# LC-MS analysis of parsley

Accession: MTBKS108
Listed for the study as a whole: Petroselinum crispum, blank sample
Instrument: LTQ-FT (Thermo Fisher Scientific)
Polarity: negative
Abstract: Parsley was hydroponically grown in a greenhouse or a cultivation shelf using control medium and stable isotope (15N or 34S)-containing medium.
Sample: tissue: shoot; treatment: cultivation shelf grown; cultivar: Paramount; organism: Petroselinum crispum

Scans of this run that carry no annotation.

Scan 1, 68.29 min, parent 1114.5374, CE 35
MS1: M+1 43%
|mz|RelativeIntensity|
|-----|-----|
|568.298|235|
|806.158|227|
|807.601|292|
|821.057|169|
|834.061|548|
|844.269|150|
|984.855|246|
|1070.773|1000|
|1090.672|324|
|1096.710|172|

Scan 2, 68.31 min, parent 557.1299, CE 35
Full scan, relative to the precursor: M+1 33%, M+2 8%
|mz|RelativeIntensity|
|-----|-----|
|471.274|47|
|513.136|1000|

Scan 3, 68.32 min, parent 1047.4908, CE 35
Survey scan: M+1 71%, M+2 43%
|mz|RelativeIntensity|
|-----|-----|
|415.114|282|
|527.518|299|
|583.700|127|
|693.058|302|
|957.564|425|
|985.233|320|
|1001.496|1000|
|1013.339|128|
|1015.665|198|
|1018.833|305|

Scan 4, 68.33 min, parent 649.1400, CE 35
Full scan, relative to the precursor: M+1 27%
|mz|RelativeIntensity|
|-----|-----|
|378.098|256|
|458.772|107|
|473.385|120|
|493.331|181|
|551.337|147|
|554.025|111|
|565.242|145|
|567.718|243|
|603.043|424|
|604.529|386|
|605.472|276|
|606.698|195|
|607.311|1000|
|633.406|301|

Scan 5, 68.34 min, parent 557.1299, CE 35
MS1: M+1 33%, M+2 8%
|mz|RelativeIntensity|
|-----|-----|
|314.897|50|
|373.936|51|
|470.218|45|
|472.007|45|
|514.202|1000|
|530.562|43|
|539.275|86|

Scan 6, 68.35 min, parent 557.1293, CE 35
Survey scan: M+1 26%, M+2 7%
|mz|RelativeIntensity|
|-----|-----|
|513.180|1000|

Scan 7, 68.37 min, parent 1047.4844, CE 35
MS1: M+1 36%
|mz|RelativeIntensity|
|-----|-----|
|729.406|370|
|885.813|162|
|944.467|574|
|969.844|206|
|981.860|310|
|1011.183|295|
|1024.892|285|
|1029.307|1000|

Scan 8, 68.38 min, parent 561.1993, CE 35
|mz|RelativeIntensity|
|-----|-----|
|158.937|842|
|223.252|428|
|349.743|353|
|380.181|483|
|423.186|301|
|425.061|419|
|485.093|1000|
|487.283|695|
|499.493|515|
|501.152|367|
|507.500|830|
|515.360|436|
|517.419|464|
|524.370|381|

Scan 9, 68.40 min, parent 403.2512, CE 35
|mz|RelativeIntensity|
|-----|-----|
|217.135|114|
|247.250|86|
|327.052|123|
|329.395|62|
|339.273|703|
|357.098|549|
|359.269|51|
|367.250|59|
|371.063|1000|
|385.282|363|

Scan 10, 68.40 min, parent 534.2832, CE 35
|mz|RelativeIntensity|
|-----|-----|
|229.990|52|
|350.090|73|
|470.566|73|
|474.366|1000|
|488.318|56|
|490.177|53|
|512.034|51|
|517.420|68|

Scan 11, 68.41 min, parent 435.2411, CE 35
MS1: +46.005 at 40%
|mz|RelativeIntensity|
|-----|-----|
|152.942|91|
|299.158|105|
|327.387|108|
|345.311|127|
|351.128|129|
|353.237|88|
|360.822|113|
|361.447|69|
|389.117|307|
|391.160|337|
|399.001|239|
|400.083|345|
|403.177|1000|
|417.340|223|

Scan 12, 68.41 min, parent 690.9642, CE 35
|mz|RelativeIntensity|
|-----|-----|
|263.310|197|
|341.203|182|
|549.561|323|
|554.452|215|
|585.474|211|
|596.927|547|
|603.610|277|
|624.548|1000|
|629.394|244|
|644.581|548|
|646.425|796|
|659.181|543|
|672.329|382|
|673.546|207|

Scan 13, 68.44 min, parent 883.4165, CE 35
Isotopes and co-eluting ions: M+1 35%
|mz|RelativeIntensity|
|-----|-----|
|320.178|188|
|461.286|246|
|497.127|140|
|541.526|214|
|602.513|124|
|667.776|134|
|734.773|168|
|796.584|605|
|811.462|291|
|821.339|382|
|823.070|321|
|837.418|842|
|839.704|594|
|865.415|1000|

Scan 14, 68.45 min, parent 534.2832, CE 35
|mz|RelativeIntensity|
|-----|-----|
|474.373|1000|
|496.301|45|
|498.087|122|
|529.388|52|

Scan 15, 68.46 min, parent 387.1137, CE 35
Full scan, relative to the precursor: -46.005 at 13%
|mz|RelativeIntensity|
|-----|-----|
|341.211|1000|
|343.086|53|
|369.354|156|
|371.300|55|

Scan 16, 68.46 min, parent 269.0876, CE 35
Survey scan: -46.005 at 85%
|mz|RelativeIntensity|
|-----|-----|
|181.000|42|
|201.039|84|
|206.988|48|
|223.033|1000|
|225.205|214|
|226.130|56|
|241.295|50|
|251.213|199|

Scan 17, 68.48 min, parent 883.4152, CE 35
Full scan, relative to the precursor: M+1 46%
|mz|RelativeIntensity|
|-----|-----|
|273.310|300|
|310.326|269|
|314.294|582|
|527.513|224|
|545.245|143|
|681.489|161|
|747.715|260|
|821.547|242|
|838.177|944|
|839.592|655|
|840.957|224|
|851.241|362|
|852.817|1000|
|865.035|385|

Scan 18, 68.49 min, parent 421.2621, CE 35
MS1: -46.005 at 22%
|mz|RelativeIntensity|
|-----|-----|
|205.159|72|
|255.181|124|
|301.263|84|
|313.747|92|
|323.741|83|
|336.901|85|
|339.326|251|
|357.322|1000|
|363.086|173|
|375.207|769|
|377.103|113|
|385.158|87|
|386.430|99|
|403.260|336|

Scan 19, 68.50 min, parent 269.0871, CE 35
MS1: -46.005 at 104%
|mz|RelativeIntensity|
|-----|-----|
|149.040|61|
|201.019|90|
|223.056|1000|
|225.033|210|
|227.086|77|
|251.255|138|
|254.134|47|

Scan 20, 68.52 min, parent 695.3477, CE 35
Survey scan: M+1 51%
|mz|RelativeIntensity|
|-----|-----|
|349.413|60|
|397.233|190|
|442.878|61|
|525.865|53|
|599.131|65|
|607.687|126|
|631.156|324|
|648.790|150|
|649.458|1000|
|651.203|132|
|659.303|42|
|671.872|52|
|677.326|101|

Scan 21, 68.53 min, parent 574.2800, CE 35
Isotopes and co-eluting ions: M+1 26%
|mz|RelativeIntensity|
|-----|-----|
|254.103|48|
|306.084|1000|

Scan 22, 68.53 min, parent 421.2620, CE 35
|mz|RelativeIntensity|
|-----|-----|
|299.356|65|
|321.255|80|
|333.389|62|
|334.839|50|
|339.405|407|
|341.404|113|
|357.281|896|
|365.222|76|
|375.219|1000|
|377.200|172|
|386.171|93|
|393.258|51|
|394.301|99|
|403.279|116|

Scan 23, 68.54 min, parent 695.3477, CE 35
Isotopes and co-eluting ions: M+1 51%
|mz|RelativeIntensity|
|-----|-----|
|365.353|162|
|397.387|104|
|518.327|286|
|547.443|226|
|568.266|170|
|627.766|101|
|632.440|160|
|649.226|216|
|649.880|967|
|650.503|1000|
|660.281|399|
|663.522|167|
|668.316|146|
|677.912|375|

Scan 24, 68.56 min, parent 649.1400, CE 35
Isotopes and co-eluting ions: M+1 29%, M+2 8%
|mz|RelativeIntensity|
|-----|-----|
|397.299|62|
|605.252|1000|

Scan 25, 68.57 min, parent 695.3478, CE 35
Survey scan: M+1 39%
|mz|RelativeIntensity|
|-----|-----|
|631.132|57|
|649.206|1000|
|651.136|117|
|677.475|55|

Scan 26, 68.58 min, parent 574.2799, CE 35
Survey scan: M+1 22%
|mz|RelativeIntensity|
|-----|-----|
|272.264|97|
|287.933|41|
|306.180|1000|
|565.803|40|

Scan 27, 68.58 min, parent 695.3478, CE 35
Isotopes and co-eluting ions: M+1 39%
|mz|RelativeIntensity|
|-----|-----|
|398.044|78|
|536.566|61|
|559.680|46|
|583.170|76|
|649.420|308|
|650.407|1000|
|664.345|89|
|677.437|41|

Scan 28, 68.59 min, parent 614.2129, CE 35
|mz|RelativeIntensity|
|-----|-----|
|243.195|146|
|295.228|455|
|317.020|487|
|337.198|115|
|410.252|140|
|456.388|109|
|540.514|221|
|549.274|125|
|551.446|182|
|567.821|144|
|569.388|206|
|570.132|112|
|595.350|1000|
|596.489|452|

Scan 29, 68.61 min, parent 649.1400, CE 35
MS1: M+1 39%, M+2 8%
|mz|RelativeIntensity|
|-----|-----|
|397.177|214|
|415.199|85|
|605.295|1000|

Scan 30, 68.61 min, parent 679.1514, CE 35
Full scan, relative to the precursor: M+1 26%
|mz|RelativeIntensity|
|-----|-----|
|632.749|67|
|635.255|1000|
